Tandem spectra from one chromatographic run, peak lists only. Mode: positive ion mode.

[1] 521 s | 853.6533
LARGE: [435.344, 436.347, 441.296]
SMALL: [184.074, 419.352, 421.325, 433.333, 433.368, 437.355, 442.290, 455.307]

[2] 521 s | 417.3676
LARGE: [149.023, 415.353]
SMALL: [107.077, 150.028, 167.037, 335.195, 336.195, 359.229, 374.302, 376.289, 377.245, 377.301, 378.221, 414.426]

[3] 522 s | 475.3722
LARGE: [109.026, 123.044, 192.067, 200.959, 205.046, 237.113, 251.138, 360.266, 365.265, 372.248, 373.234, 374.261, 392.281, 400.232, 400.290, 402.297, 403.307, 412.308, 414.314, 414.353, 415.299, 416.317, 420.290, 432.333, 433.322, 434.300, 434.332, 435.279, 435.315, 457.374, 472.372, 472.487, 473.234, 473.362, 473.391, 473.491]

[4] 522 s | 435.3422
LARGE: [433.338, 435.344]
SMALL: [95.091, 107.087, 123.083, 124.068, 137.061, 140.076, 145.109, 149.016, 169.036, 175.088, 181.124, 183.067, 184.890, 222.143, 318.266, 323.220, 324.221, 325.226, 332.262, 337.096, 346.315, 377.310, 391.162, 391.264, 392.274, 393.211, 393.296, 394.289, 395.246, 396.311, 402.362, 432.318, 432.359, 433.257]

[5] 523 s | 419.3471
LARGE: [149.023, 376.274, 377.297, 378.256, 416.421, 417.372, 417.426, 419.346]
SMALL: [105.060, 109.104, 146.985, 150.033, 210.093, 216.920, 221.037, 225.112, 247.129, 293.130, 315.905, 318.166, 321.154, 335.133, 336.206, 336.220, 358.308, 361.321, 362.283, 375.214, 376.219, 377.231, 379.208, 379.262, 380.262, 388.332, 416.347, 417.259]

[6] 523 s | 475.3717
LARGE: [400.284, 433.326, 473.390, 475.374]
SMALL: [169.045, 178.085, 200.951, 205.056, 213.097, 223.091, 223.125, 237.121, 251.129, 372.254, 374.310, 401.285, 402.291, 403.306, 414.304, 415.315, 416.318, 417.322, 418.284, 420.315, 431.335, 432.312, 432.344, 433.279, 434.272, 434.319, 435.324, 472.292, 472.368, 472.475, 473.297, 473.482]

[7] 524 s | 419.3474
LARGE: [149.022, 376.291, 378.261, 379.202, 416.423, 417.367, 417.425, 419.346]
SMALL: [107.080, 137.082, 147.117, 150.031, 167.030, 195.057, 208.064, 221.038, 262.152, 302.119, 321.136, 334.179, 335.180, 336.192, 336.218, 337.159, 351.253, 358.322, 361.336, 362.312, 375.277, 376.228, 377.220, 377.293, 379.257, 379.319, 416.364, 417.282]

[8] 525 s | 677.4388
LARGE: [184.073, 200.950, 302.146, 563.302, 620.364, 621.374, 675.474, 675.522, 677.439]
SMALL: [184.041, 186.078, 226.942, 279.156, 291.206, 294.139, 303.154, 317.130, 336.927, 337.110, 365.091, 365.133, 375.210, 376.225, 507.356, 521.241, 533.385, 545.423, 564.318, 607.447, 620.277, 622.382, 633.459, 635.374, 636.418, 674.463, 674.589]

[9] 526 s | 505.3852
LARGE: [463.337, 464.345, 503.407, 505.384]
SMALL: [183.064, 184.886, 193.195, 203.159, 209.080, 211.102, 237.110, 252.874, 365.268, 390.230, 391.294, 402.264, 404.283, 405.242, 405.310, 416.354, 421.278, 429.305, 442.347, 444.321, 445.354, 446.346, 447.347, 461.330, 461.356, 462.336, 462.356, 465.316, 465.353, 502.425, 503.249, 503.291]

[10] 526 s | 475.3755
LARGE: [374.261, 433.326, 473.396, 475.375]
SMALL: [200.955, 205.037, 206.123, 223.088, 319.255, 346.265, 348.295, 358.185, 358.236, 372.250, 374.203, 375.280, 378.265, 391.327, 392.280, 400.274, 402.295, 403.356, 414.316, 416.329, 417.321, 420.292, 432.340, 434.324, 435.336, 436.312, 442.407, 472.325, 472.387, 472.483, 473.304, 473.464]

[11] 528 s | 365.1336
LARGE: [158.969, 184.891, 243.100, 323.142, 363.307, 365.132]
SMALL: [97.072, 107.087, 113.096, 123.110, 149.133, 162.054, 231.175, 279.201, 320.260, 321.167, 321.259, 322.243, 362.311, 363.222, 363.267, 363.340]

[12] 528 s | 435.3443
LARGE: [393.298, 433.361, 435.343]
SMALL: [109.104, 162.100, 182.084, 184.885, 211.094, 321.206, 350.236, 351.109, 351.229, 390.303, 391.194, 391.305, 392.268, 392.329, 394.263, 419.344, 432.383, 433.223, 433.271]

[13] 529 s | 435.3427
LARGE: [393.293, 433.356, 435.343]
SMALL: [109.081, 109.106, 111.079, 112.068, 121.100, 128.073, 135.113, 149.026, 150.024, 153.051, 184.890, 192.066, 194.153, 228.180, 231.061, 293.100, 294.143, 333.158, 350.248, 366.302, 376.358, 390.287, 391.283, 391.317, 392.254, 392.318, 393.241, 394.301, 395.172, 402.297, 432.292, 432.384, 433.268]

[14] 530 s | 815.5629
LARGE: [184.074, 365.136, 366.135, 373.203, 375.205, 376.222, 417.370, 419.347, 421.329, 423.371, 433.333, 433.365, 435.352, 449.357, 463.373, 469.329, 813.531, 815.564]
SMALL: [185.074, 200.957, 367.143, 413.265, 418.366, 419.286, 420.355, 421.261, 436.350, 450.361, 459.361, 461.361, 461.407, 465.350, 470.336, 475.385, 813.432, 813.692]

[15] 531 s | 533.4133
LARGE: [105.002, 491.369, 531.426, 533.414]
SMALL: [106.999, 139.040, 158.969, 165.087, 178.082, 183.064, 200.956, 205.088, 213.074, 237.102, 329.169, 345.210, 377.297, 379.261, 389.300, 419.341, 431.302, 445.356, 449.332, 450.290, 469.327, 474.338, 475.339, 475.385, 489.382, 492.362, 493.355, 500.386, 514.411, 530.383, 530.424, 530.468]

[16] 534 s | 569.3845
LARGE: [569.383]
SMALL: [158.963, 226.952, 312.323, 329.181, 401.161, 401.199, 402.194, 524.341, 527.386, 528.400, 531.373, 550.436, 551.423, 566.382, 566.435, 566.476, 566.513, 566.620, 567.416, 567.506, 567.628]

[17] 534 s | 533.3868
LARGE: [491.377, 531.438, 533.388]
SMALL: [105.004, 165.095, 167.069, 183.062, 197.072, 207.101, 225.114, 298.351, 393.292, 405.264, 407.287, 412.323, 430.300, 449.324, 451.301, 463.346, 464.385, 471.362, 473.332, 474.385, 475.350, 477.306, 489.355, 489.403, 490.359, 490.403, 491.270, 492.304, 492.382, 493.351, 530.391, 530.468, 531.531]

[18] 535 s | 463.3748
LARGE: [360.249, 388.286, 421.328, 422.328, 461.389, 463.375]
SMALL: [361.239, 361.268, 374.267, 378.271, 402.297, 402.347, 406.267, 423.296, 423.336, 460.372]

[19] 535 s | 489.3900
LARGE: [447.347, 487.372, 489.390]
SMALL: [192.071, 192.096, 264.264, 265.141, 372.247, 386.266, 388.279, 389.287, 400.249, 400.288, 401.289, 402.319, 414.290, 416.311, 417.343, 429.349, 431.337, 431.374, 432.298, 434.299, 434.339, 445.327, 446.303, 446.368, 447.251, 448.339, 449.315, 449.365, 455.340, 457.377, 486.386, 486.514, 487.515]

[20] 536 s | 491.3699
LARGE: [489.391, 491.370]
SMALL: [178.092, 239.081, 240.102, 264.272, 386.282, 388.288, 400.287, 401.288, 416.314, 430.331, 447.342, 448.339, 449.318, 451.310, 488.334, 488.413, 489.237]

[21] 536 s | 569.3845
LARGE: [566.621, 569.381]
SMALL: [95.094, 124.111, 158.961, 177.105, 179.047, 200.955, 226.934, 226.954, 227.870, 227.959, 230.109, 312.316, 315.134, 317.231, 401.176, 401.208, 431.369, 433.335, 466.308, 472.348, 486.389, 495.381, 499.328, 499.373, 531.365, 550.428, 551.433, 554.601, 566.342, 566.485, 567.347, 567.416, 567.574, 567.632]

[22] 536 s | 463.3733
LARGE: [158.969, 181.120, 360.252, 374.267, 388.276, 421.249, 421.330, 422.334, 461.369, 463.376]
SMALL: [109.100, 149.026, 156.135, 165.084, 189.055, 251.112, 338.098, 360.221, 361.251, 363.262, 374.329, 378.262, 379.274, 389.297, 400.340, 402.307, 403.301, 405.325, 405.402, 406.293, 420.264, 420.317, 423.315, 430.344, 447.386, 460.389]

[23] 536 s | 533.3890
LARGE: [491.369, 530.463, 531.437, 533.388]
SMALL: [105.003, 158.961, 183.062, 197.078, 223.099, 249.112, 281.097, 391.315, 399.317, 430.314, 431.277, 432.334, 449.359, 459.363, 461.367, 469.329, 471.395, 473.383, 475.350, 475.381, 476.397, 480.378, 489.391, 490.338, 490.382, 491.294, 492.330, 492.376, 493.345, 494.353, 530.400, 530.521]

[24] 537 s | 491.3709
LARGE: [489.385, 491.370]
SMALL: [149.025, 178.088, 181.057, 223.091, 264.266, 292.271, 360.303, 377.302, 388.274, 390.291, 400.252, 400.299, 400.357, 406.297, 407.304, 416.306, 416.346, 423.377, 430.321, 430.364, 431.342, 432.333, 446.325, 446.361, 447.293, 447.343, 448.290, 448.347, 449.325, 451.327, 456.354, 458.366, 488.357, 488.417]

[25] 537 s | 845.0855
LARGE: [226.952, 365.132, 375.215, 376.217, 419.353, 431.348, 431.383, 433.366, 435.281, 435.335, 435.389, 436.354, 447.377, 448.381, 449.362, 469.331, 489.388, 491.376, 841.609, 842.529, 842.594, 843.501, 843.576, 845.085]
SMALL: [184.074, 200.948, 337.105, 417.364, 421.324, 436.312, 448.345, 450.363, 463.374, 490.379, 492.378, 493.378]

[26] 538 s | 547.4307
LARGE: [505.384, 545.418, 545.452, 547.433]
SMALL: [120.993, 165.071, 207.063, 220.103, 221.085, 237.108, 253.144, 255.132, 271.087, 275.126, 298.325, 347.293, 419.275, 444.312, 445.310, 445.365, 446.322, 459.389, 472.343, 475.321, 485.390, 486.358, 487.362, 503.348, 503.380, 504.339, 505.316, 506.365, 507.374, 509.338, 544.394, 544.497]

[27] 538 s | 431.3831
LARGE: [158.964, 184.884, 192.065, 218.160, 226.949, 345.299, 350.227, 373.215, 377.194, 390.303, 391.184, 391.276, 392.274, 411.327, 412.328, 414.407, 429.330, 429.373, 429.417, 431.385]
SMALL: [131.055, 149.083, 304.242, 305.259, 370.317, 373.326, 374.301, 386.329, 387.344, 389.305, 392.194]

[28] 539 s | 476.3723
LARGE: [374.269, 375.273, 392.276]
SMALL: [346.274, 376.275, 393.282, 416.311, 434.324, 476.378]

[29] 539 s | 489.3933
LARGE: [388.286, 406.289, 430.365, 446.360, 447.343, 448.343, 487.387, 487.410, 489.391]
SMALL: [178.088, 207.103, 216.932, 237.127, 360.260, 360.282, 372.248, 374.270, 386.269, 388.192, 388.231, 389.293, 400.277, 407.293, 414.294, 416.311, 428.318, 428.380, 431.356, 431.384, 432.323, 449.318, 449.350, 451.348, 455.341, 486.404, 486.507]

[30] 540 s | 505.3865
LARGE: [183.062, 237.107, 400.284, 401.283, 402.294, 418.295, 419.297, 430.330, 444.341, 460.348, 502.388, 503.405, 505.385]
SMALL: [184.890, 250.152, 287.166, 372.302, 391.316, 401.186, 403.301, 419.263, 428.318, 431.303, 442.317, 442.345, 443.346, 448.340, 449.343, 461.280, 461.327, 461.363, 462.367, 463.306, 463.343, 464.408, 466.301]

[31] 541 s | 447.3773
LARGE: [149.024, 404.320, 445.388, 447.379]
SMALL: [121.029, 150.029, 151.143, 158.964, 167.037, 175.039, 346.281, 364.253, 390.298, 405.327, 406.302, 406.328, 407.306, 445.311, 445.470]

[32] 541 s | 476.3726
LARGE: [195.135, 374.268, 375.268, 388.280, 389.286, 392.279, 402.298, 420.307]
SMALL: [168.134, 178.086, 192.061, 346.272, 360.257, 376.271, 393.278, 414.327, 414.347, 416.317, 417.316, 421.314, 433.329, 434.315, 473.398, 474.362, 474.400]

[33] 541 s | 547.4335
LARGE: [298.348, 505.366, 544.411, 545.446, 547.434]
SMALL: [121.041, 123.040, 183.065, 235.131, 237.109, 251.127, 296.339, 299.368, 417.336, 432.241, 433.365, 449.363, 463.336, 485.372, 485.424, 487.372, 487.409, 488.339, 488.444, 489.335, 489.378, 489.413, 491.377, 503.402, 504.406, 505.307, 506.359, 507.380, 545.259, 545.289, 545.534]

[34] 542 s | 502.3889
LARGE: [400.283, 401.284, 418.292, 460.343]
SMALL: [184.896, 237.107, 372.289, 386.269, 400.190, 402.282, 419.297, 420.307, 430.321, 442.327, 444.344, 460.386, 461.329, 461.371, 462.356, 463.353, 470.370, 499.411, 500.423]

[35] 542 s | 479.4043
LARGE: [195.134, 479.403]
SMALL: [196.140, 374.265, 375.270, 388.285, 389.283, 477.389]

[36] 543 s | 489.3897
LARGE: [386.266, 388.282, 406.289, 447.339, 448.341, 487.384, 489.391]
SMALL: [178.085, 179.068, 192.072, 360.278, 360.293, 374.262, 377.298, 386.177, 387.266, 389.275, 400.295, 404.268, 406.249, 407.295, 414.308, 416.294, 428.330, 428.358, 430.315, 430.346, 430.372, 431.358, 432.307, 446.340, 449.339, 455.343, 458.365, 486.401, 487.511]

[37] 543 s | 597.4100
LARGE: [200.955, 311.301, 357.200, 358.208, 527.379, 569.416, 570.419, 571.415, 595.383, 595.444, 595.486]
SMALL: [158.966, 161.066, 175.079, 226.951, 268.301, 283.252, 303.161, 312.285, 312.327, 340.353, 343.223, 347.139, 359.174, 461.374, 463.380, 486.305, 528.367, 529.426, 533.453, 558.413, 569.278, 570.595, 594.451, 594.589, 595.331]

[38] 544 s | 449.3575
LARGE: [447.376, 449.357]
SMALL: [123.112, 135.006, 137.129, 149.001, 149.024, 150.096, 159.082, 177.015, 177.103, 180.101, 224.085, 261.234, 294.319, 315.121, 345.172, 346.239, 364.247, 365.238, 392.285, 393.184, 404.304, 405.320, 406.289, 406.322, 407.317, 408.309, 446.176, 446.346, 446.408, 447.276]

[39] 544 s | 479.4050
LARGE: [195.134, 374.267, 479.404]
SMALL: [192.063, 195.070, 196.141, 223.094, 332.244, 360.248, 361.228, 374.201, 375.261, 388.282, 389.283, 390.287, 392.281, 393.279, 402.281, 402.303, 403.309, 411.325, 413.337, 416.316, 417.312, 420.304, 434.326, 435.330, 436.315, 437.330, 438.338, 445.355, 476.357, 476.394, 476.467, 477.262, 477.389]

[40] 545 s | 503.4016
LARGE: [400.281, 418.297, 461.356, 501.389, 501.427, 503.403]
SMALL: [237.112, 237.142, 252.127, 252.880, 305.214, 374.301, 386.275, 388.284, 401.266, 401.295, 402.238, 402.298, 419.247, 419.295, 420.310, 430.335, 442.303, 444.341, 445.335, 448.348, 449.324, 460.340, 462.364, 463.363, 472.373, 482.389, 500.370, 500.438, 500.510, 501.301]

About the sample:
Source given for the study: animalia
Acquired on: maXis
Preparation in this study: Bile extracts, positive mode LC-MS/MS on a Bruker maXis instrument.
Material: bile
Method: positive mode LC-MS/MS, maXis
Dataset: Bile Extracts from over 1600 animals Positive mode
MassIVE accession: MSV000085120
